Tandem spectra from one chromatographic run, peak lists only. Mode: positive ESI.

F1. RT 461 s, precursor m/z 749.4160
137.0568 83
193.1195 141
209.0763 68
211.1312 246
239.2362 79
255.1198 76
267.1577 162
285.1681 85
313.2724 239
469.2034 140
519.2886 63
523.4014 207
577.5170 179
747.4283 999

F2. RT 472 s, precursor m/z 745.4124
137.0579 39
184.0717 28
195.0004 37
197.0775 28
209.0788 43
237.1085 33
251.1242 45
255.1209 32
413.1835 35
467.1936 48
519.2929 141
520.2922 32
577.5177 88
745.4141 999

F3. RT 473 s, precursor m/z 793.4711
123.0409 92
181.0816 62
193.0820 45
197.0766 79
221.1155 38
237.1119 38
297.1642 49
385.1784 37
413.1727 36
415.1901 48
515.2435 59
519.2932 85
791.3986 35
793.4704 999

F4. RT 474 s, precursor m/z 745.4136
123.0411 96
137.0558 71
184.0737 42
195.0017 46
197.0767 65
209.0780 57
223.0929 45
253.1023 42
267.1167 50
467.1854 100
519.2931 152
520.2955 60
577.5167 73
745.4146 999

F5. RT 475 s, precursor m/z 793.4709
97.0653 43
123.0408 89
137.0567 56
197.0772 80
209.0779 38
211.0933 46
237.1104 39
309.1293 31
311.1495 35
357.1475 31
419.2093 34
515.2422 87
519.2855 45
793.4708 999

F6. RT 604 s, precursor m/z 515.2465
123.0401 999
123.0798 188
137.0567 406
179.0692 206
181.0819 268
193.0819 328
197.0768 513
209.0767 412
223.0916 183
237.1078 357
239.0862 228
251.1227 223
267.1183 320
271.1138 239

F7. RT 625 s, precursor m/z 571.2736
123.0407 999
137.0571 358
179.0654 305
181.0829 273
195.0964 299
197.0777 408
209.0774 236
237.1092 330
251.1248 253
267.1184 237
295.1489 264
311.1453 302
323.1439 226
329.1547 252

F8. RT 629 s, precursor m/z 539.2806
123.0414 515
137.0570 231
179.0665 324
181.0834 244
193.0840 228
195.0974 313
197.0781 229
209.0781 256
235.1294 230
237.1085 418
251.1242 349
282.2789 999
283.2827 292
295.1498 294

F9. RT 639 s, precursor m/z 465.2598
109.0659 102
121.0621 102
123.0397 161
123.0804 163
195.0965 137
198.0894 103
210.1016 384
211.1082 177
212.1164 95
237.1074 112
254.1511 134
303.1424 98
408.1919 257
465.2641 999

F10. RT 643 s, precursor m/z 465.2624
106.0627 74
123.0391 80
123.0806 66
181.0845 63
193.0807 69
210.1015 355
211.1073 201
237.1091 138
254.1520 119
255.1539 71
407.1895 87
408.1924 154
463.2702 62
465.2645 999

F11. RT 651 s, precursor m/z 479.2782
91.0528 92
123.0405 142
179.0696 81
195.1009 73
197.0766 87
224.1178 363
225.1241 198
226.1320 81
237.1085 124
254.1524 125
295.1503 80
421.2038 114
422.2112 151
479.2799 999

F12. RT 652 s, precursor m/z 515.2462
123.0408 999
123.0794 365
137.0556 492
179.0669 269
181.0810 326
193.0828 300
195.1015 311
197.0777 376
209.0777 348
237.1089 604
255.1204 232
271.1153 254
283.1125 302
311.1440 230

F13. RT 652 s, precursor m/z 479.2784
91.0536 125
109.1002 72
123.0396 95
181.0867 100
224.1169 315
225.1247 290
226.1293 79
237.1089 99
251.1247 68
254.1514 106
303.1482 70
421.2036 83
422.2091 132
479.2796 999

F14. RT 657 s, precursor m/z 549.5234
97.0650 626
109.0997 654
111.0799 556
123.0412 999
123.1147 819
137.0569 750
137.0946 587
151.1452 649
179.0659 686
193.0825 584
197.0777 770
237.1088 655
531.5098 671
547.5084 823

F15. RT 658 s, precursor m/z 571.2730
123.0406 999
137.0569 672
181.0825 461
193.0825 408
197.0773 652
209.0793 414
237.1085 501
251.1255 363
267.1165 369
295.1484 349
311.1444 267
323.1481 275
325.1606 353
329.1546 535

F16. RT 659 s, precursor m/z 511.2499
123.0417 823
179.0673 281
193.0809 474
197.0774 281
209.0795 609
223.0930 347
237.1096 395
251.1227 301
253.1044 289
254.2451 944
267.1198 357
282.2790 999
299.3064 277
509.2609 347

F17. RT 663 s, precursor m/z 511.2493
97.0632 190
113.0590 176
123.0408 525
123.0794 248
181.0805 257
195.0975 208
209.0776 318
237.1086 265
254.2483 999
267.1189 311
282.2782 882
283.2825 184
299.3044 232
311.1431 177

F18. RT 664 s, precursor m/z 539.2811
123.0404 405
179.0659 234
181.0828 198
193.0822 209
223.0914 241
235.1308 235
237.1092 385
282.2780 999
283.2816 279
295.1142 255
295.1505 316
299.3053 325
537.2603 198
539.2805 205

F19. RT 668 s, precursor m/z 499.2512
123.0408 999
123.0798 436
137.0560 297
137.0933 364
139.0735 300
179.0661 326
181.0819 490
195.0970 320
209.0779 318
235.1282 292
237.1081 519
251.1266 288
253.1024 294
311.1486 332

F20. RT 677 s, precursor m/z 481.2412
91.0531 191
123.0414 433
137.0563 218
181.0821 365
195.0960 219
209.0768 191
223.0931 241
224.1182 303
225.1236 362
235.1303 234
237.1096 522
254.1523 189
295.1512 179
479.2799 999

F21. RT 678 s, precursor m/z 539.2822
123.0411 410
137.0564 213
193.0836 189
209.0776 151
223.0929 147
237.1095 364
251.1238 219
282.2787 999
283.2835 267
295.1155 164
295.1492 248
299.3018 188
537.2636 168
539.2842 150

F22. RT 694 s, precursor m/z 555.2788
123.0399 999
123.0786 466
137.0561 487
163.0722 308
181.0822 583
195.0987 375
197.0768 383
209.0765 396
235.1290 321
237.1105 772
251.1220 292
295.1140 359
295.1519 370
311.1462 376

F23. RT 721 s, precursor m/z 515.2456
113.0603 203
123.0408 999
123.0802 392
137.0560 518
179.0667 217
179.1032 336
181.0829 440
197.0779 494
209.0776 563
237.1064 412
251.1252 206
255.1206 234
267.1189 270
325.1610 274

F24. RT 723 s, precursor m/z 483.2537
123.0405 999
137.0558 424
163.0734 325
179.0670 481
181.0818 345
193.0825 373
195.0978 362
209.0776 761
223.0920 444
237.1078 804
251.1224 331
267.1191 303
283.1122 351
295.1514 311

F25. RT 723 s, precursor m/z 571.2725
123.0398 999
137.0553 466
179.0655 383
179.1024 380
193.0815 379
195.0977 500
197.0775 639
209.0768 545
237.1080 595
251.1252 404
295.1523 354
311.1462 597
329.1575 553
569.2857 325

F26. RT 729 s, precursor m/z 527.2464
121.0594 241
123.0397 999
137.0567 556
181.0830 585
195.0993 233
197.0763 345
209.0762 894
223.0933 365
237.1082 406
251.1260 307
267.1192 489
279.1213 239
283.1162 281
295.1496 316

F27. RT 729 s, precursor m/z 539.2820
123.0401 687
137.0547 257
181.0839 377
193.0817 333
195.0974 271
209.0774 355
237.1093 343
251.1259 265
265.1038 271
267.1194 270
282.2788 999
293.1350 293
295.1498 369
537.2560 346

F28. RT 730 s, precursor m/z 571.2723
123.0402 999
137.0557 587
181.0818 529
193.0833 338
195.0972 319
197.0756 492
209.0780 610
223.0940 279
237.1086 705
253.1027 283
255.1198 282
311.1437 323
323.1449 287
329.1568 350

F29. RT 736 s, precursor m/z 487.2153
123.0404 783
137.0566 417
181.0811 222
191.0676 199
193.0825 208
195.0983 236
197.0783 484
209.0779 999
223.0940 314
237.1104 279
255.1193 207
267.1192 275
283.1121 213
485.3308 189

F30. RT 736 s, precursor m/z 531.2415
123.0410 999
137.0572 454
181.0822 412
193.0826 243
195.0960 304
197.0767 674
209.0769 467
211.0932 334
237.1086 237
255.1182 264
267.1196 330
271.1136 313
329.1551 248
341.1608 236

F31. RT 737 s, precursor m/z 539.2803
123.0410 999
179.0675 531
181.0828 551
209.0771 476
223.0921 497
235.1287 420
237.1085 717
251.1253 483
282.2772 895
293.1328 430
295.1131 443
295.1507 453
537.2498 458
539.2820 375

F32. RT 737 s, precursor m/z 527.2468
121.0612 270
123.0405 999
137.0559 428
181.0821 502
193.0824 470
195.0956 409
197.0764 365
209.0772 898
223.0931 427
237.1087 511
251.0877 279
267.1188 583
269.1336 283
283.1133 495

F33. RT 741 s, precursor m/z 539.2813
123.0407 719
179.0665 390
181.0827 557
193.0826 365
195.0981 541
197.0783 374
209.0782 522
235.1290 429
237.1088 999
282.2780 693
293.1367 343
295.1158 524
295.1511 480
537.2596 453

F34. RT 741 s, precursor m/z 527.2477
123.0409 999
137.0558 429
181.0827 383
193.0816 295
195.0983 228
197.0776 400
209.0773 798
237.1090 561
251.1228 271
253.1032 275
265.1037 266
267.1207 525
283.1138 236
527.2432 275

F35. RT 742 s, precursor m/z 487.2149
123.0408 654
137.0557 386
181.0816 371
193.0825 227
195.0990 353
197.0775 673
209.0773 999
211.0930 164
223.0921 284
237.1079 275
253.1017 168
255.1186 253
265.1053 164
297.1324 157

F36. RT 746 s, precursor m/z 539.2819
123.0412 931
137.0558 513
179.0669 456
181.0815 609
193.0822 537
195.0987 397
209.0770 671
237.1092 999
251.1246 378
253.1021 365
279.1171 478
295.1140 462
295.1511 651
537.2585 320

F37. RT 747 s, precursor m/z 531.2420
123.0410 999
137.0559 512
181.0828 563
193.0832 325
197.0760 738
209.0777 537
211.0950 404
237.1067 577
251.1242 321
255.1194 472
267.1182 332
271.1132 445
529.2601 316
529.4523 341

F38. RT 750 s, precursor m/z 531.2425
123.0410 999
137.0555 781
181.0819 514
193.0820 542
195.0989 456
197.0765 841
209.0777 654
237.1091 507
251.1236 380
255.1188 536
267.1169 492
271.1164 379
283.1148 554
529.4609 389

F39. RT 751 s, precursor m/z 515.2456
123.0402 999
137.0561 550
179.0678 263
181.0817 383
193.0829 266
195.0984 236
197.0774 568
209.0775 597
237.1096 499
251.1245 290
255.1181 226
267.1172 205
271.1143 201
311.1457 200

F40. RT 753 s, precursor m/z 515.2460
123.0405 999
137.0559 662
179.0671 269
181.0821 596
193.0812 327
195.0986 290
197.0767 721
209.0762 542
223.0934 302
235.1291 331
237.1102 519
251.1255 284
255.1200 381
311.1477 280

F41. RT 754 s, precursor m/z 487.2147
123.0404 730
137.0559 325
181.0826 513
193.0823 266
195.0984 267
197.0778 307
209.0774 999
211.0913 209
223.0934 398
237.1077 259
255.1214 215
267.1207 251
283.1137 367
297.1307 246

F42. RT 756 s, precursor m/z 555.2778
123.0400 999
137.0571 608
179.0664 408
181.0824 552
193.0814 564
195.0977 390
197.0781 474
209.0778 567
223.0941 407
237.1079 634
267.1184 377
295.1159 370
295.1490 351
311.1452 353

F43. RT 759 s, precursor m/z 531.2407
123.0402 999
137.0566 668
181.0823 480
193.0827 366
195.0976 250
197.0769 858
209.0784 389
211.0934 536
237.1067 485
255.1208 318
267.1172 235
271.1163 266
329.1553 288
529.4210 358

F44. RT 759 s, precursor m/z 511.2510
123.0403 999
137.0562 415
163.0722 248
179.0645 309
193.0822 368
197.0777 261
209.0779 652
237.1075 417
251.1268 352
253.1028 266
265.1035 250
267.1195 429
295.1466 326
509.2558 245

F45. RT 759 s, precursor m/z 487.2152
123.0407 870
137.0571 402
165.0502 222
179.0681 260
181.0794 269
191.0678 209
193.0818 304
197.0770 506
207.0974 201
209.0767 999
223.0941 457
267.1192 324
283.1155 256
297.1303 210

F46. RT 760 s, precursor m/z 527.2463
123.0405 999
137.0566 462
193.0824 450
195.0975 336
197.0780 423
209.0775 787
223.0941 594
237.1082 628
251.1243 534
265.1025 420
267.1192 549
281.1321 336
283.1135 489
525.2706 412

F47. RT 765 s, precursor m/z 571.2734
123.0411 999
137.0556 559
179.0665 383
181.0826 644
193.0818 361
195.0979 454
197.0770 578
209.0779 671
237.1089 577
253.1057 343
267.1212 334
295.1158 368
323.1469 338
329.1549 373

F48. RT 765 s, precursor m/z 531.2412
121.0614 227
123.0406 999
137.0569 508
179.0659 223
181.0821 240
193.0833 251
195.0963 177
197.0772 641
209.0755 344
211.0952 265
237.1077 209
253.1007 175
255.1190 233
283.1171 186

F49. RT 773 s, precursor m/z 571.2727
123.0401 999
137.0556 533
181.0817 412
193.0823 506
195.0981 347
197.0765 547
209.0774 470
237.1086 650
267.1180 360
283.1129 307
295.1505 306
309.1326 317
311.1482 341
325.1602 287

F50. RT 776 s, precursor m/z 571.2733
123.0407 999
137.0559 431
179.0655 301
181.0826 294
193.0816 420
195.0984 431
197.0771 499
209.0763 613
237.1087 715
253.1024 322
255.1184 323
295.1503 397
311.1483 349
329.1570 472

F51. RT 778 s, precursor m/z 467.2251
123.0402 999
137.0564 319
179.0670 350
181.0808 503
193.0824 330
209.0789 673
223.0933 248
235.1290 350
237.1091 570
267.1190 303
277.1403 250
279.1226 235
295.1481 346
465.2346 744

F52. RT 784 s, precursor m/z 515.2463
123.0406 999
137.0556 510
179.0676 345
181.0833 416
193.0832 225
195.0994 216
197.0770 727
209.0773 477
211.0921 246
237.1088 557
251.1241 250
255.1197 303
311.1432 225
325.1606 246

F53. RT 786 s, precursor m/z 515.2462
123.0405 999
137.0574 489
179.0665 284
181.0819 535
193.0821 518
195.0984 328
197.0776 674
209.0768 641
217.1054 284
223.0929 441
235.1290 290
237.1086 677
251.1266 291
267.1191 330

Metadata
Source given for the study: food metagenome
MS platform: maXis
Preparation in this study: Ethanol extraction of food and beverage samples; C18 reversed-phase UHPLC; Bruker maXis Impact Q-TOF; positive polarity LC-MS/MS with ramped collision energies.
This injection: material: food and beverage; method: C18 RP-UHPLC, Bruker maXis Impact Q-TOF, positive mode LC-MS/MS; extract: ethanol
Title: Global Foodomics dataset 3500
